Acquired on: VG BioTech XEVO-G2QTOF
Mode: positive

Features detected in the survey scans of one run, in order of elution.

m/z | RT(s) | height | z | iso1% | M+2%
209.154 | 283 | 7.1e2 | - | - | -
535.213 | 283 | 4.3e2 | - | - | -
457.204 | 284 | 8.3e2 | - | - | -
545.204 | 284 | 7.6e2 | 1 | 25 | -
112.017 | 284 | 3.6e2 | - | - | -
620.259 | 284 | 5.5e2 | - | - | -
457.210 | 284 | 8.1e2 | - | - | -
527.195 | 284 | 5.2e2 | - | - | -
439.193 | 284 | 5.0e2 | - | - | -
620.249 | 285 | 4.2e2 | - | - | -
163.038 | 285 | 4.3e2 | - | - | -
705.248 | 285 | 4.5e2 | - | - | -
130.970 | 285 | 3.6e2 | - | - | -
633.219 | 285 | 5.9e2 | - | - | -
133.101 | 285 | 5.9e2 | - | - | -
566.209 | 285 | 3.6e2 | - | - | -
630.213 | 285 | 3.5e2 | 1 | 53 | -
439.198 | 285 | 4.7e2 | - | - | -
633.226 | 286 | 4.9e2 | - | - | -
128.951 | 286 | 4.1e2 | - | - | -
449.107 | 286 | 4.7e2 | - | - | -
457.219 | 286 | 3.7e2 | - | - | -
237.148 | 286 | 6.0e2 | - | - | -
634.221 | 286 | 4.5e2 | - | - | -
821.290 | 286 | 3.5e2 | - | - | -
633.218 | 286 | 4.9e2 | - | - | -
566.207 | 286 | 3.6e2 | - | - | -
761.239 | 287 | 4.8e2 | - | - | -
130.009 | 287 | 4.0e2 | - | - | -
632.206 | 287 | 3.8e2 | - | - | -
433.116 | 287 | 3.8e2 | - | - | -
169.978 | 287 | 5.4e2 | - | - | -
835.291 | 287 | 3.9e2 | - | - | -
664.239 | 287 | 4.1e2 | - | - | -
565.204 | 287 | 7.1e2 | - | - | -
763.247 | 288 | 6.2e2 | - | - | -
359.146 | 288 | 4.4e2 | - | - | -
634.234 | 288 | 7.4e2 | - | - | -
110.020 | 288 | 5.0e2 | - | - | -
663.252 | 288 | 9.7e2 | - | - | -
837.292 | 288 | 4.0e2 | - | - | -
449.103 | 288 | 3.9e2 | - | - | -
186.956 | 288 | 4.7e2 | - | - | -
820.271 | 288 | 3.9e2 | - | - | -
664.254 | 288 | 3.8e2 | - | - | -
763.274 | 289 | 8.1e2 | - | - | -
663.237 | 289 | 4.8e2 | - | - | -
661.242 | 289 | 6.2e2 | - | - | -
650.199 | 289 | 7.9e2 | - | - | -
130.965 | 289 | 5.2e2 | - | - | -
128.953 | 290 | 4.8e2 | - | - | -
527.192 | 290 | 4.0e2 | - | - | -
563.414 | 290 | 4.8e2 | - | - | -
837.260 | 290 | 3.9e2 | - | - | -
810.335 | 290 | 6.3e2 | 1 | 52 | -
163.039 | 290 | 4.5e2 | - | - | -
821.284 | 290 | 4.1e2 | - | - | -
562.406 | 290 | 9.8e2 | - | - | -
112.018 | 291 | 4.6e2 | - | - | -
449.105 | 291 | 4.2e2 | - | - | -
562.428 | 291 | 3.6e2 | - | - | -
565.217 | 291 | 5.4e2 | - | - | -
449.114 | 291 | 4.3e2 | - | - | -
562.412 | 291 | 6.9e2 | - | - | -
130.967 | 292 | 5.0e2 | - | - | -
630.199 | 292 | 4.1e2 | - | - | -
457.200 | 292 | 3.8e2 | - | - | -
808.325 | 292 | 4.6e2 | - | - | -
449.108 | 292 | 5.0e2 | 1 | 29 | -
651.217 | 292 | 4.6e2 | - | - | -
690.210 | 292 | 4.1e2 | - | - | -
128.950 | 292 | 3.8e2 | - | - | -
651.230 | 292 | 3.6e2 | - | - | -
213.148 | 292 | 4.9e2 | - | - | -
209.154 | 293 | 5.7e2 | - | - | -
630.210 | 293 | 4.3e2 | - | - | -
835.267 | 293 | 7.5e2 | - | - | -
169.976 | 293 | 4.2e2 | - | - | -
761.259 | 293 | 1.0e3 | - | - | -
969.387 | 293 | 5.2e2 | - | - | -
130.964 | 293 | 4.3e2 | - | - | -
377.288 | 293 | 5.4e2 | - | - | -
630.198 | 293 | 4.5e2 | - | - | -
483.205 | 293 | 7.5e2 | - | - | -
207.065 | 293 | 6.9e2 | - | - | -
835.280 | 293 | 6.6e2 | - | - | -
689.252 | 294 | 5.9e2 | - | - | -
539.350 | 294 | 3.8e2 | - | - | -
323.150 | 294 | 4.8e2 | - | - | -
360.280 | 294 | 4.4e2 | - | - | -
305.247 | 294 | 6.5e2 | - | - | -
689.236 | 294 | 6.3e2 | - | - | -
505.204 | 294 | 5.1e2 | - | - | -
780.250 | 294 | 4.9e2 | - | - | -
323.257 | 294 | 9.1e2 | - | - | -
501.213 | 294 | 6.6e2 | - | - | -
690.227 | 294 | 5.1e2 | - | - | -
521.336 | 294 | 3.5e2 | - | - | -
484.276 | 294 | 5.4e2 | 1 | 36 | -
439.209 | 294 | 6.3e2 | - | - | -
545.201 | 294 | 3.9e2 | - | - | -
483.204 | 295 | 9.0e2 | 1 | 34 | -
209.151 | 295 | 5.0e2 | - | - | -
357.265 | 295 | 4.5e2 | - | - | -
655.172 | 295 | 4.9e2 | 1 | 45 | -
495.160 | 295 | 6.1e2 | - | - | -
360.278 | 295 | 3.7e2 | - | - | -
818.292 | 295 | 5.2e2 | - | - | -
610.168 | 295 | 4.7e2 | - | - | -
511.198 | 295 | 3.6e2 | 1 | 39 | -
834.291 | 295 | 5.4e2 | - | - | -
655.162 | 295 | 4.4e2 | 1 | 47 | -
133.102 | 295 | 7.4e2 | - | - | -
192.146 | 295 | 3.8e2 | - | - | -
527.182 | 295 | 3.8e2 | - | - | -
498.250 | 295 | 3.5e2 | - | - | -
339.254 | 296 | 8.9e2 | - | - | -
527.191 | 296 | 5.3e2 | - | - | -
209.159 | 296 | 4.6e2 | 1 | 24 | -
421.183 | 296 | 6.4e2 | 1 | 19 | -
209.153 | 296 | 5.4e2 | - | - | -
649.214 | 296 | 7.6e2 | - | - | -
321.239 | 296 | 5.0e2 | - | - | -
519.194 | 296 | 3.7e2 | - | - | -
186.956 | 296 | 3.6e2 | - | - | -
321.243 | 296 | 6.4e2 | - | - | -
519.184 | 296 | 5.5e2 | - | - | -
495.167 | 296 | 4.4e2 | - | - | -
449.109 | 296 | 3.6e2 | - | - | -
575.281 | 296 | 3.5e2 | - | - | -
163.039 | 297 | 4.0e2 | - | - | -
618.242 | 297 | 4.5e2 | - | - | -
498.255 | 297 | 4.5e2 | - | - | -
321.247 | 297 | 6.7e2 | - | - | -
555.190 | 297 | 4.6e2 | - | - | -
618.233 | 298 | 3.7e2 | - | - | -
211.167 | 298 | 4.5e2 | - | - | -
630.272 | 298 | 5.8e2 | - | - | -
836.276 | 298 | 5.6e2 | - | - | -
678.256 | 298 | 4.5e2 | - | - | -
211.170 | 298 | 4.4e2 | - | - | -
449.102 | 298 | 3.5e2 | - | - | -
835.287 | 299 | 9.9e2 | - | - | -
507.356 | 299 | 3.6e2 | - | - | -
169.977 | 299 | 5.1e2 | - | - | -
345.291 | 300 | 3.6e2 | - | - | -
158.003 | 300 | 7.4e2 | - | - | -
112.017 | 300 | 4.8e2 | - | - | -
777.244 | 300 | 5.7e2 | - | - | -
777.265 | 300 | 6.2e2 | - | - | -
130.966 | 300 | 4.6e2 | - | - | -
835.272 | 301 | 4.9e2 | - | - | -
128.951 | 301 | 4.5e2 | - | - | -
835.293 | 301 | 3.5e2 | - | - | -
609.163 | 302 | 3.9e2 | - | - | -
186.955 | 302 | 3.5e2 | - | - | -
834.292 | 302 | 3.8e2 | 1 | 69 | -
449.114 | 303 | 3.6e2 | - | - | -
171.144 | 303 | 3.6e2 | - | - | -
171.148 | 303 | 3.5e2 | - | - | -
689.241 | 303 | 3.6e2 | - | - | -
546.199 | 304 | 4.4e2 | - | - | -
1169.348 | 304 | 5.8e2 | - | - | -
492.171 | 304 | 4.0e2 | 1 | 23 | -
249.149 | 304 | 3.9e2 | - | - | -
546.211 | 304 | 6.3e2 | - | - | -
1170.347 | 304 | 4.7e2 | 1 | 46 | -
547.200 | 304 | 3.5e2 | - | - | -
1249.341 | 305 | 5.7e2 | - | - | -
1170.366 | 305 | 3.7e2 | - | - | -
725.376 | 305 | 9.0e2 | - | - | -
1250.311 | 305 | 7.5e2 | - | - | -
209.155 | 305 | 3.9e2 | - | - | -
666.186 | 305 | 4.9e2 | 1 | 39 | -
339.253 | 305 | 3.5e2 | - | - | -
726.376 | 305 | 5.4e2 | - | - | -
589.136 | 305 | 4.2e2 | - | - | -
1169.366 | 305 | 7.9e2 | - | - | -
511.186 | 305 | 3.9e2 | - | - | -
235.168 | 305 | 3.7e2 | - | - | -
627.153 | 305 | 9.3e2 | - | - | -
610.152 | 305 | 6.1e2 | - | - | -
1152.339 | 305 | 6.1e2 | 1 | 44 | -
761.139 | 305 | 4.6e2 | - | - | -
763.130 | 306 | 5.1e2 | - | - | -
1151.352 | 306 | 5.9e2 | - | - | -
610.143 | 306 | 4.5e2 | - | - | -
761.126 | 306 | 3.8e2 | - | - | -
726.387 | 306 | 3.6e2 | - | - | -
545.190 | 306 | 8.6e2 | - | - | -
249.145 | 306 | 3.6e2 | - | - | -
546.204 | 306 | 5.2e2 | - | - | -
481.188 | 306 | 4.9e2 | 1 | 42 | -
1249.317 | 306 | 7.8e2 | - | - | -
158.001 | 306 | 4.8e2 | - | - | -
648.181 | 306 | 4.1e2 | - | - | -
209.154 | 306 | 4.1e2 | - | - | -
192.146 | 306 | 3.6e2 | - | - | -
725.386 | 306 | 4.1e2 | - | - | -
1257.372 | 307 | 5.1e2 | 1 | 79 | -
511.193 | 307 | 4.8e2 | 1 | 51 | -
1256.394 | 307 | 4.4e2 | - | - | -
163.038 | 307 | 3.9e2 | - | - | -
763.125 | 307 | 3.6e2 | - | - | -
615.197 | 307 | 4.5e2 | - | - | -
254.154 | 308 | 4.6e2 | - | - | -
158.004 | 308 | 3.5e2 | - | - | -
528.188 | 308 | 7.5e2 | - | - | -
254.151 | 309 | 5.3e2 | - | - | -
523.344 | 309 | 4.0e2 | - | - | -
307.259 | 309 | 3.8e2 | - | - | -
481.189 | 309 | 4.3e2 | - | - | -
609.149 | 309 | 5.4e2 | - | - | -
112.017 | 309 | 3.5e2 | - | - | -
527.201 | 309 | 7.1e2 | - | - | -
314.140 | 310 | 7.0e2 | - | - | -
163.039 | 310 | 5.2e2 | - | - | -
254.156 | 310 | 3.5e2 | - | - | -
564.198 | 310 | 8.1e2 | - | - | -
481.170 | 310 | 3.7e2 | - | - | -
169.978 | 310 | 3.6e2 | - | - | -
537.209 | 310 | 4.6e2 | - | - | -
646.256 | 311 | 7.5e2 | - | - | -
634.218 | 311 | 4.2e2 | - | - | -
511.191 | 311 | 4.2e2 | - | - | -
492.174 | 311 | 7.0e2 | 1 | 28 | -
537.218 | 311 | 4.7e2 | - | - | -
482.188 | 311 | 6.0e2 | - | - | -
314.136 | 311 | 6.9e2 | - | - | -
608.166 | 311 | 5.5e2 | 1 | 60 | -
361.095 | 311 | 4.7e2 | 1 | 32 | -
589.133 | 311 | 8.3e2 | - | - | -
642.191 | 311 | 3.7e2 | - | - | -
565.196 | 311 | 4.6e2 | - | - | -
608.143 | 311 | 6.1e2 | - | - | -
649.173 | 311 | 5.5e2 | - | - | -
646.268 | 311 | 5.4e2 | - | - | -
314.143 | 311 | 3.7e2 | - | - | -
439.279 | 312 | 5.7e2 | - | - | -
649.182 | 312 | 5.4e2 | - | - | -
112.017 | 312 | 3.8e2 | - | - | -
646.248 | 312 | 9.4e2 | 1 | 27 | -
361.092 | 312 | 7.9e2 | - | - | -
819.307 | 312 | 3.6e2 | - | - | -
724.362 | 312 | 8.8e2 | - | - | -
130.966 | 313 | 4.2e2 | - | - | -
442.259 | 313 | 4.0e2 | - | - | -
439.288 | 314 | 4.3e2 | - | - | -
158.002 | 314 | 6.2e2 | - | - | -
111.020 | 315 | 1.0e3 | - | - | -
608.142 | 315 | 3.7e2 | - | - | -
764.259 | 315 | 5.2e2 | - | - | -
764.247 | 315 | 3.6e2 | 1 | 37 | -
636.323 | 315 | 9.6e2 | - | - | -
110.020 | 316 | 6.0e2 | - | - | -
690.219 | 316 | 7.1e2 | - | - | -
611.180 | 316 | 3.7e2 | - | - | -
158.002 | 316 | 3.7e2 | - | - | -
608.154 | 316 | 7.9e2 | - | - | -
158.006 | 316 | 3.8e2 | - | - | -
158.961 | 316 | 6.8e2 | - | - | -
491.171 | 316 | 4.0e2 | - | - | -
611.167 | 316 | 7.6e2 | - | - | -
637.322 | 316 | 4.2e2 | - | - | -
819.273 | 317 | 6.1e2 | - | - | -
598.207 | 317 | 3.5e2 | - | - | -
527.193 | 317 | 3.6e2 | - | - | -
636.313 | 317 | 4.8e2 | - | - | -
819.284 | 318 | 9.5e2 | - | - | -
494.202 | 318 | 6.9e2 | - | - | -
747.134 | 318 | 6.5e2 | 1 | 29 | -
607.138 | 318 | 4.6e2 | - | - | -
533.251 | 318 | 4.0e2 | - | - | -
183.137 | 318 | 4.5e2 | - | - | -
513.203 | 318 | 7.2e2 | - | - | -
573.146 | 318 | 6.9e2 | 1 | 29 | -
820.289 | 318 | 3.8e2 | - | - | -
467.201 | 318 | 3.8e2 | - | - | -
1140.365 | 318 | 7.1e2 | - | - | -
595.161 | 318 | 5.0e2 | - | - | -
1119.322 | 318 | 3.9e2 | - | - | -
467.174 | 319 | 7.3e2 | 1 | 41 | -
513.198 | 319 | 5.4e2 | - | - | -
749.129 | 319 | 4.4e2 | - | - | -
573.142 | 319 | 8.4e2 | - | - | -
1119.378 | 319 | 5.3e2 | - | - | -
632.178 | 319 | 4.4e2 | 1 | 41 | -
748.139 | 319 | 3.6e2 | - | - | -
1120.351 | 319 | 5.5e2 | 1 | 52 | -
612.167 | 319 | 3.7e2 | - | - | -
495.193 | 319 | 7.4e2 | 1 | 10 | 10
209.155 | 319 | 6.9e2 | 1 | 23 | -
155.107 | 319 | 3.5e2 | - | - | -
1119.350 | 319 | 9.6e2 | - | - | -
1039.392 | 319 | 4.8e2 | - | - | -
533.260 | 319 | 6.2e2 | - | - | -
449.192 | 319 | 4.2e2 | - | - | -
239.163 | 319 | 4.7e2 | - | - | -
513.214 | 319 | 4.1e2 | - | - | -
466.195 | 320 | 9.3e2 | - | - | -
475.174 | 320 | 6.1e2 | - | - | -
632.183 | 320 | 4.9e2 | - | - | -
221.154 | 320 | 4.4e2 | - | - | -
1120.369 | 320 | 6.4e2 | - | - | -
467.205 | 320 | 4.4e2 | - | - | -
453.264 | 320 | 9.6e2 | - | - | -
467.177 | 320 | 6.3e2 | - | - | -
495.189 | 320 | 3.5e2 | - | - | -
209.149 | 320 | 5.3e2 | - | - | -
612.260 | 320 | 4.8e2 | - | - | -
552.235 | 321 | 4.1e2 | - | - | -
1120.340 | 321 | 3.5e2 | 1 | 47 | -
276.629 | 321 | 3.8e2 | - | - | -
467.167 | 321 | 3.8e2 | - | - | -
509.183 | 321 | 3.6e2 | - | - | -
495.197 | 321 | 3.8e2 | - | - | -
453.258 | 321 | 9.5e2 | - | - | -
529.212 | 321 | 4.1e2 | - | - | -
441.301 | 321 | 4.0e2 | - | - | -
454.267 | 321 | 3.9e2 | - | - | -
484.205 | 321 | 8.1e2 | - | - | -
762.268 | 322 | 5.2e2 | - | - | -
725.372 | 322 | 4.2e2 | 1 | 37 | -
628.264 | 322 | 4.1e2 | 1 | 43 | -
611.155 | 322 | 8.9e2 | - | - | -
628.254 | 322 | 4.8e2 | 1 | 36 | -
466.188 | 322 | 3.7e2 | - | - | -
611.177 | 322 | 4.5e2 | - | - | -
747.126 | 322 | 3.5e2 | - | - | -
737.332 | 322 | 6.4e2 | - | - | -
761.250 | 322 | 8.2e2 | 1 | 58 | 22
593.171 | 322 | 7.5e2 | - | - | -
484.212 | 323 | 3.8e2 | - | - | -
185.154 | 323 | 4.5e2 | - | - | -
737.339 | 323 | 5.5e2 | - | - | -
566.211 | 323 | 3.8e2 | - | - | -
762.270 | 323 | 3.6e2 | - | - | -
554.247 | 324 | 4.9e2 | - | - | -
593.148 | 324 | 4.0e2 | - | - | -
169.979 | 324 | 3.7e2 | - | - | -
553.234 | 324 | 4.2e2 | - | - | -
186.955 | 325 | 3.6e2 | - | - | -
579.191 | 325 | 5.3e2 | - | - | -
690.226 | 325 | 3.6e2 | - | - | -
566.214 | 325 | 9.4e2 | - | - | -
158.002 | 325 | 5.2e2 | - | - | -
579.182 | 325 | 3.5e2 | - | - | -
609.171 | 326 | 8.2e2 | - | - | -
678.254 | 326 | 4.7e2 | - | - | -
649.405 | 326 | 3.6e2 | - | - | -
293.212 | 326 | 4.4e2 | - | - | -
545.200 | 326 | 5.1e2 | - | - | -
169.978 | 327 | 3.6e2 | - | - | -
366.021 | 327 | 4.2e2 | - | - | -
481.220 | 327 | 4.7e2 | - | - | -
155.106 | 327 | 4.7e2 | - | - | -
545.190 | 327 | 3.8e2 | - | - | -
307.014 | 327 | 3.6e2 | - | - | -
509.178 | 327 | 5.9e2 | 1 | 34 | -
494.296 | 327 | 5.8e2 | - | - | -
295.104 | 327 | 5.4e2 | - | - | -
591.163 | 327 | 4.5e2 | - | - | -
309.013 | 327 | 4.2e2 | - | - | -
467.264 | 327 | 5.7e2 | - | - | -
634.304 | 327 | 3.6e2 | 1 | 55 | -
640.189 | 328 | 6.4e2 | - | - | -
137.132 | 328 | 7.4e2 | - | - | -
638.200 | 328 | 5.3e2 | - | - | -
566.212 | 328 | 4.4e2 | - | - | -
638.193 | 329 | 5.9e2 | - | - | -
110.020 | 329 | 4.1e2 | - | - | -
169.978 | 329 | 4.0e2 | - | - | -
513.227 | 329 | 7.5e2 | - | - | -
366.018 | 329 | 3.5e2 | - | - | -
112.018 | 329 | 6.6e2 | - | - | -
593.177 | 329 | 5.3e2 | - | - | -
640.191 | 330 | 4.6e2 | - | - | -
499.202 | 330 | 3.8e2 | - | - | -
593.169 | 330 | 7.9e2 | - | - | -
209.154 | 330 | 3.6e2 | - | - | -
163.038 | 330 | 3.9e2 | - | - | -
667.184 | 330 | 4.2e2 | - | - | -
627.188 | 330 | 3.4e2 | - | - | -
1169.336 | 331 | 3.7e2 | - | - | -
568.214 | 331 | 6.0e2 | - | - | -
133.104 | 331 | 3.9e2 | - | - | -
191.144 | 331 | 4.9e2 | - | - | -
1153.368 | 331 | 6.8e2 | - | - | -
1249.355 | 331 | 5.0e2 | - | - | -
1251.302 | 332 | 7.4e2 | - | - | -
133.100 | 332 | 4.7e2 | - | - | -
763.118 | 332 | 4.7e2 | - | - | -
1071.369 | 332 | 4.4e2 | 1 | 38 | -
667.190 | 332 | 8.7e2 | - | - | -
1170.368 | 332 | 7.3e2 | - | - | -
763.131 | 332 | 9.1e2 | - | - | -
510.192 | 332 | 8.9e2 | - | - | -
259.208 | 332 | 4.6e2 | - | - | -
569.230 | 332 | 4.0e2 | - | - | -
586.225 | 332 | 4.0e2 | - | - | -
